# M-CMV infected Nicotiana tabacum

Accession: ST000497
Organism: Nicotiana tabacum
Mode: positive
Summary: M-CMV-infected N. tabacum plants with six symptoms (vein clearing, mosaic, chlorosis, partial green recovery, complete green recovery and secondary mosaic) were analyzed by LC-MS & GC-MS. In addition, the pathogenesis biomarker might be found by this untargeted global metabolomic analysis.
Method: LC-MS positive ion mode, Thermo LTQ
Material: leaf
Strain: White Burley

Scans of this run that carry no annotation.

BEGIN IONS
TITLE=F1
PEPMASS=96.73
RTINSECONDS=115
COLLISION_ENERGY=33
97.03 100
96.00 46
END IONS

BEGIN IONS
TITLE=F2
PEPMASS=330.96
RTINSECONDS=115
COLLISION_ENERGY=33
166.05 100
120.01 9
END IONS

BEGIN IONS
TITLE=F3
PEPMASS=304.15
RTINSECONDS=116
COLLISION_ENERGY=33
287.05 100
286.41 32
199.07 23
285.53 6
END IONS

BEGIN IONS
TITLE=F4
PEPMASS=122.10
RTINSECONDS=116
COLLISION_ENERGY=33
104.95 100
121.89 40
END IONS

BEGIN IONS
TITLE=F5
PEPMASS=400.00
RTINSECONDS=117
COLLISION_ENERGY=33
121.98 100
279.02 31
149.07 4
END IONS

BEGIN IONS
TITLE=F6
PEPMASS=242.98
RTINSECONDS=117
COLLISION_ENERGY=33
121.96 100
104.85 5
END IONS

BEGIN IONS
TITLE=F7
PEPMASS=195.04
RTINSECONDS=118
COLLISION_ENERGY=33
121.96 100
162.95 12
177.06 11
161.81 5
104.89 4
176.10 3
END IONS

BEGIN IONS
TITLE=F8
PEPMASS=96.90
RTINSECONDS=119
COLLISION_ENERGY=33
96.90 100
95.81 42
END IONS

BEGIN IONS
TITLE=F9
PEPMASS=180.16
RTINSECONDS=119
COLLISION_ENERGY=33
162.93 100
133.94 79
132.94 72
135.02 14
132.03 13
161.06 10
148.12 4
151.08 3
END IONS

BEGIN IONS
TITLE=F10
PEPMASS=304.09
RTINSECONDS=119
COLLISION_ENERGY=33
286.82 100
199.11 18
122.11 5
END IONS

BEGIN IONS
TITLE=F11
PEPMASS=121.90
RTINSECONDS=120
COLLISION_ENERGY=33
104.93 100
121.99 31
END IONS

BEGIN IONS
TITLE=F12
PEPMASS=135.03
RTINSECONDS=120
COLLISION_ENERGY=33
89.02 100
135.02 20
106.89 3
END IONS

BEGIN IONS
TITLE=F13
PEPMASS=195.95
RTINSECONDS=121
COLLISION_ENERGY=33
164.08 100
163.32 23
178.02 7
177.09 6
181.76 5
END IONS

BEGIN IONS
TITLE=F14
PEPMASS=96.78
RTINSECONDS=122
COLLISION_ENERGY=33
96.87 100
95.88 56
END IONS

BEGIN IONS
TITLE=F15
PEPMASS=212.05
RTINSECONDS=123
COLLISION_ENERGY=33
195.09 100
194.03 5
193.10 3
END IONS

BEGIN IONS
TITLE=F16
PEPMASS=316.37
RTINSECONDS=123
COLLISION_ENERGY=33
216.15 100
176.09 12
217.11 9
260.19 5
158.99 4
END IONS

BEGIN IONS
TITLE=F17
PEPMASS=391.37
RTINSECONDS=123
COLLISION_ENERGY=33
219.08 100
148.97 29
162.06 17
220.22 12
188.13 12
278.98 8
166.97 6
163.24 5
334.24 4
170.08 4
308.30 4
201.19 3
END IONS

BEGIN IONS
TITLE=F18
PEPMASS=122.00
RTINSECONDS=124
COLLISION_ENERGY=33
104.94 100
122.06 31
END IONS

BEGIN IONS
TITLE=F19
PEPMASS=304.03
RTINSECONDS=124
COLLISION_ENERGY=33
286.79 100
198.96 19
285.76 8
END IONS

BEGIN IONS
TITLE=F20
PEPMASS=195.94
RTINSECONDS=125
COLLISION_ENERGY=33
163.97 100
163.07 13
178.07 6
181.65 6
177.08 4
END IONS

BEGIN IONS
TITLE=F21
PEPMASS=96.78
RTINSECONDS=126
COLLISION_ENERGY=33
96.95 100
95.93 55
END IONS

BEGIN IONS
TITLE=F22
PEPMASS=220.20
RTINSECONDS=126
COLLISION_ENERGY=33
202.17 100
89.90 36
183.98 22
173.97 5
115.95 4
END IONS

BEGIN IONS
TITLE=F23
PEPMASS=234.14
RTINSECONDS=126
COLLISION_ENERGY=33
216.11 100
217.17 5
END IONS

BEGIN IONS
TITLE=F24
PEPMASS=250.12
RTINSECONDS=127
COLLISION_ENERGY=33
83.88 100
END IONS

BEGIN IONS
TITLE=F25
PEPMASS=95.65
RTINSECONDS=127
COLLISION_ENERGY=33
95.89 100
94.86 96
END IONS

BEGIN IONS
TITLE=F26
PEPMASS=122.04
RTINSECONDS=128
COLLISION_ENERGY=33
104.95 100
121.96 35
END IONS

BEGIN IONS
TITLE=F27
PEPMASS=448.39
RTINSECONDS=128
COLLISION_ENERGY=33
259.24 100
301.27 80
430.26 60
406.36 54
284.16 39
319.22 37
302.21 28
431.32 27
260.22 16
407.30 10
277.15 10
388.11 9
285.29 7
413.33 6
320.35 5
402.47 4
432.32 4
303.32 3
END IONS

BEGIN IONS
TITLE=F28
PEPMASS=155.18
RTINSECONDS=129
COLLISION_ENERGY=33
155.06 100
72.87 65
136.92 10
138.03 4
122.96 3
109.07 3
73.98 2
135.78 2
126.95 2
END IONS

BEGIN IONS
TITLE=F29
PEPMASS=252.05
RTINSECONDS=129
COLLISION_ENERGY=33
234.91 100
166.19 8
207.24 5
202.20 4
END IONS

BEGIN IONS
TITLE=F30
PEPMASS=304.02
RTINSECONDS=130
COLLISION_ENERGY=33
286.85 100
199.03 19
286.11 9
END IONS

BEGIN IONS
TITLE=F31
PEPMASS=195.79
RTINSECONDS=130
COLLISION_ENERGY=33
163.91 100
162.95 14
178.14 7
177.19 5
181.89 4
END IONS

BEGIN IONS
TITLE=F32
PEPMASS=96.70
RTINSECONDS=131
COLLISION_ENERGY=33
97.01 100
95.89 60
END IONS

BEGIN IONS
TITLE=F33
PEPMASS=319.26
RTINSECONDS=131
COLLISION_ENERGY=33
277.22 100
284.20 50
302.29 39
301.38 24
278.22 15
285.16 8
303.24 7
END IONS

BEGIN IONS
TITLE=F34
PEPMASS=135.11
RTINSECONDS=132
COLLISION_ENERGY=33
88.85 100
135.13 30
106.99 3
END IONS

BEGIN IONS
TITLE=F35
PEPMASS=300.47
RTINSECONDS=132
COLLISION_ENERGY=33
250.34 100
193.19 98
272.37 16
234.33 13
216.15 10
143.02 8
202.13 6
230.12 6
123.13 5
184.29 4
159.06 4
251.30 4
206.30 3
END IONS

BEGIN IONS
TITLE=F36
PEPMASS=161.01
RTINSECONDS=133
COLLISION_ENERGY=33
144.03 100
END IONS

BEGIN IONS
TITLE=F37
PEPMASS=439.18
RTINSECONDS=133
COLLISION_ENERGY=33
421.21 100
144.03 86
161.02 77
280.15 73
420.47 69
273.11 54
393.24 34
422.22 21
274.09 10
281.11 10
403.38 9
263.15 9
394.30 7
392.27 7
262.19 6
245.04 4
143.08 4
END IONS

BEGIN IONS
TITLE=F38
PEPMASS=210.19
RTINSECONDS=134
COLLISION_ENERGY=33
192.11 100
193.14 43
191.09 30
END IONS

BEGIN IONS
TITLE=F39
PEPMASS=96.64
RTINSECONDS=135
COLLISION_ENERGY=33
97.00 100
95.95 28
END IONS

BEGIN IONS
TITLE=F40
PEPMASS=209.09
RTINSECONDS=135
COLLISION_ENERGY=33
192.13 100
191.20 75
193.15 24
190.19 11
END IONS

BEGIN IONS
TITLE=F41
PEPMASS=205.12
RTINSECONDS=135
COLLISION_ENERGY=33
188.01 100
END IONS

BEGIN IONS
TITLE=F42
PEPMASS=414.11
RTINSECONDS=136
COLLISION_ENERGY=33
205.14 100
210.15 83
188.00 42
209.20 36
192.01 21
191.02 9
193.10 9
146.00 6
206.23 3
END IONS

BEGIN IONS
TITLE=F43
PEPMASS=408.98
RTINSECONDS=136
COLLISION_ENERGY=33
205.00 100
188.11 38
146.05 4
END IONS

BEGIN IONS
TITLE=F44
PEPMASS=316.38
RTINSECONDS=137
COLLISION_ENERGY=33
101.99 100
123.03 27
184.07 8
103.03 4
127.97 4
114.88 3
END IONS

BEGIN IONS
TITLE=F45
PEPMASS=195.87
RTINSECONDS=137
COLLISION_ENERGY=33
164.06 100
163.20 18
181.64 5
178.04 5
177.10 4
END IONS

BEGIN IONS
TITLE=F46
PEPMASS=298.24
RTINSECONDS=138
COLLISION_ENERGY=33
136.00 100
162.88 6
137.07 4
166.04 4
END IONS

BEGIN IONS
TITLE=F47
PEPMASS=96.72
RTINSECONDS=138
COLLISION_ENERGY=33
97.00 100
68.94 1
END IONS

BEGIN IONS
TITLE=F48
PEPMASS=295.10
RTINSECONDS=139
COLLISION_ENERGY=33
223.64 100
261.67 46
277.23 39
276.49 19
250.96 15
193.09 11
250.13 11
232.63 7
122.96 4
248.42 4
END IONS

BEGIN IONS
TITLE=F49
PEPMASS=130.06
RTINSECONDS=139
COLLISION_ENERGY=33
130.12 100
73.98 2
END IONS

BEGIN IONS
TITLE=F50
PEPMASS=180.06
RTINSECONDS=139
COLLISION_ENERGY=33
133.97 100
163.08 99
133.05 96
162.27 25
135.10 21
132.07 19
161.01 15
146.97 6
180.05 5
148.03 5
151.16 5
145.19 5
123.93 4
END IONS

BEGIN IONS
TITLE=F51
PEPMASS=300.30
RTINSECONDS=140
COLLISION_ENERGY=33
193.07 100
216.24 17
193.78 16
234.37 12
101.89 7
123.07 7
206.21 4
130.17 4
159.03 3
END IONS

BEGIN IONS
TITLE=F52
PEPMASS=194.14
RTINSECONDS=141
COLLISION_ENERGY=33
176.94 100
161.87 39
158.92 34
176.21 22
175.03 10
135.11 5
160.92 3
END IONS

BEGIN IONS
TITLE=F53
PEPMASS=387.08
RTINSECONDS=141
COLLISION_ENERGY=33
351.91 100
190.12 39
174.08 18
351.17 12
369.35 6
350.10 4
END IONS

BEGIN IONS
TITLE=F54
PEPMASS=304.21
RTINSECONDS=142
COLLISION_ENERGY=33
286.79 100
199.12 17
285.49 3
END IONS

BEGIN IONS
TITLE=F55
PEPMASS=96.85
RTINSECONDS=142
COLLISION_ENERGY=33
96.90 100
95.92 58
END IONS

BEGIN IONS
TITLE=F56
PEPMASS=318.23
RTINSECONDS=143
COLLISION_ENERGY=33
265.06 100
205.03 70
301.13 60
247.10 58
229.07 34
187.08 16
300.44 12
180.12 6
179.01 5
283.03 5
121.11 4
END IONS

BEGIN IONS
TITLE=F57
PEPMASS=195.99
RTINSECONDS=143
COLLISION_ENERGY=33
163.98 100
163.21 16
181.60 6
177.18 5
179.10 3
178.06 3
END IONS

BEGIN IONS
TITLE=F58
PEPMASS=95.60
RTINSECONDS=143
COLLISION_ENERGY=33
95.99 100
67.76 1
END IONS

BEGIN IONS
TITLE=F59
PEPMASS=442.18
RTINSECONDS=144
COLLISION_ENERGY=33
335.00 100
216.14 26
291.27 6
234.20 5
163.20 5
284.17 4
335.95 4
202.20 3
END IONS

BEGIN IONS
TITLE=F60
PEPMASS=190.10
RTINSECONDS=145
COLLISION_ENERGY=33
172.89 100
END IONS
